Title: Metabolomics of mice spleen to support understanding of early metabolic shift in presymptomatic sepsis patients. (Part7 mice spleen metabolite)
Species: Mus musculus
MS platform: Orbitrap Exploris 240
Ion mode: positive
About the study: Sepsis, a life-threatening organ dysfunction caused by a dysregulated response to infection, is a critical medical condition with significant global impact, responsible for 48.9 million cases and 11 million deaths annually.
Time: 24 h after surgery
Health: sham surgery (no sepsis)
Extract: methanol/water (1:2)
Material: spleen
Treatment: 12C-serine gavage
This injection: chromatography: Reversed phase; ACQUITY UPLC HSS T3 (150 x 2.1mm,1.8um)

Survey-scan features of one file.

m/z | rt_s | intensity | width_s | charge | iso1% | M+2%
295.165 | 363 | 1.6e6 | 3 | 1 | 15 | -
257.093 | 363 | 1.1e6 | 3 | - | - | -
292.133 | 363 | 1.0e6 | 3 | - | - | -
410.227 | 363 | 9.0e5 | 3 | 2 | 33 | -
596.775 | 363 | 5.3e5 | 3 | - | - | -
218.085 | 363 | 4.9e5 | 3 | - | - | -
282.120 | 363 | 4.4e5 | 3 | - | - | -
681.404 | 363 | 4.1e5 | 3 | - | - | -
499.786 | 363 | 3.7e5 | 3 | 2 | 45 | -
456.767 | 363 | 3.6e5 | 3 | - | - | -
189.106 | 363 | 3.6e5 | 3 | - | - | -
377.714 | 363 | 2.1e5 | 3 | - | - | -
795.249 | 363 | 1.9e5 | 3 | - | - | -
621.043 | 363 | 1.9e5 | 3 | 3 | 96 | -
516.777 | 364 | 1.1e6 | 3 | 2 | 55 | -
275.100 | 364 | 1.1e6 | 3 | - | - | -
633.360 | 364 | 1.0e6 | 3 | 3 | 106 | -
350.171 | 364 | 7.1e5 | 5 | 1 | 22 | -
260.161 | 364 | 6.5e5 | 3 | - | - | -
166.086 | 364 | 4.3e5 | 4 | - | - | -
694.376 | 364 | 4.3e5 | 3 | 2 | 67 | -
491.260 | 364 | 4.2e5 | 3 | 1 | 40 | -
292.171 | 364 | 3.9e5 | 3 | - | - | -
817.947 | 364 | 3.8e5 | 4 | 2 | 76 | -
407.265 | 364 | 3.6e5 | 3 | - | - | -
189.123 | 364 | 2.8e5 | 3 | - | - | -
242.150 | 364 | 2.2e5 | 3 | - | - | -
376.724 | 364 | 1.9e5 | 3 | - | - | -
583.336 | 364 | 1.6e5 | 3 | - | - | -
302.219 | 365 | 1.2e6 | 3 | - | - | -
302.111 | 365 | 1.1e6 | 3 | - | - | -
700.069 | 365 | 8.3e5 | 5 | 3 | 119 | -
546.304 | 365 | 5.8e5 | 3 | - | - | -
263.103 | 365 | 5.6e5 | 3 | - | - | -
116.071 | 365 | 5.6e5 | 17 | - | - | -
543.387 | 365 | 5.0e5 | 2 | - | - | -
638.031 | 365 | 4.5e5 | 3 | 3 | 91 | -
464.303 | 365 | 3.0e5 | 2 | - | - | -
435.271 | 365 | 3.0e5 | 3 | - | - | -
676.394 | 365 | 2.9e5 | 3 | - | - | -
413.240 | 365 | 2.6e5 | 3 | - | - | -
344.181 | 365 | 1.9e5 | 3 | - | - | -
697.048 | 365 | 1.8e5 | 3 | - | - | -
300.199 | 365 | 4.8e5 | 4 | 2 | 35 | -
347.208 | 365 | 4.3e5 | 3 | - | - | -
743.372 | 365 | 3.5e5 | 3 | - | - | -
371.229 | 365 | 2.6e5 | 5 | - | - | -
420.911 | 366 | 1.5e6 | 3 | 3 | 71 | -
378.202 | 366 | 8.5e5 | 6 | 1 | 23 | -
603.574 | 366 | 7.4e5 | 3 | 2 | 38 | -
613.298 | 366 | 6.0e5 | 3 | 1 | 21 | -
419.251 | 366 | 5.9e5 | 3 | 2 | 55 | -
603.323 | 366 | 5.6e5 | 3 | 2 | 94 | -
532.253 | 366 | 5.6e5 | 3 | 2 | 56 | -
413.222 | 366 | 5.2e5 | 3 | - | - | -
758.408 | 366 | 5.1e5 | 3 | 3 | 106 | -
804.095 | 366 | 4.9e5 | 3 | 3 | 105 | -
599.391 | 366 | 4.3e5 | 4 | 1 | 39 | -
318.148 | 366 | 2.9e5 | 4 | - | - | -
612.795 | 366 | 1.8e5 | 3 | - | - | -
405.727 | 366 | 1.8e5 | 3 | - | - | -
391.724 | 366 | 1.7e5 | 3 | - | - | -
630.863 | 367 | 1.7e6 | 3 | 2 | 72 | -
213.160 | 367 | 8.6e5 | 3 | - | - | -
359.265 | 367 | 8.4e5 | 5 | 1 | 18 | -
354.200 | 367 | 8.1e5 | 3 | 1 | 17 | -
277.118 | 367 | 3.8e5 | 3 | - | - | -
498.741 | 367 | 3.6e5 | 4 | - | - | -
314.207 | 367 | 3.1e5 | 5 | - | - | -
597.329 | 367 | 3.1e5 | 3 | 2 | 62 | -
743.933 | 367 | 3.0e5 | 3 | 3 | 67 | -
296.195 | 367 | 2.9e5 | 3 | - | - | -
388.254 | 367 | 2.7e5 | 3 | - | - | -
135.102 | 367 | 2.5e5 | 7 | - | - | -
435.224 | 367 | 2.1e5 | 3 | - | - | -
117.091 | 367 | 1.9e5 | 7 | - | - | -
223.108 | 367 | 1.3e6 | 3 | - | - | -
666.383 | 367 | 1.1e6 | 3 | 3 | 102 | -
699.406 | 367 | 9.1e5 | 3 | 3 | 129 | -
525.057 | 367 | 6.0e5 | 3 | - | - | -
375.214 | 367 | 5.9e5 | 3 | - | - | -
524.806 | 367 | 4.7e5 | 3 | 2 | 99 | -
261.144 | 367 | 4.6e5 | 3 | - | - | -
892.317 | 367 | 3.3e5 | 3 | - | - | -
222.149 | 367 | 3.1e5 | 3 | - | - | -
892.518 | 367 | 3.1e5 | 4 | - | - | -
892.919 | 367 | 3.0e5 | 3 | - | - | -
113.096 | 367 | 2.9e5 | 5 | - | - | -
892.717 | 367 | 2.5e5 | 3 | - | - | -
743.765 | 367 | 2.4e5 | 3 | 3 | 125 | -
500.292 | 367 | 2.2e5 | 4 | - | - | -
664.658 | 367 | 1.9e5 | 3 | - | - | -
902.518 | 367 | 1.8e5 | 3 | - | - | -
487.324 | 367 | 1.6e5 | 3 | - | - | -
225.121 | 368 | 9.7e5 | 4 | - | - | -
132.102 | 368 | 7.4e5 | 4 | - | - | -
310.140 | 368 | 6.9e5 | 3 | - | - | -
87.100 | 368 | 5.6e5 | 3 | - | - | -
313.186 | 368 | 4.5e5 | 3 | - | - | -
69.070 | 368 | 3.4e5 | 3 | - | - | -
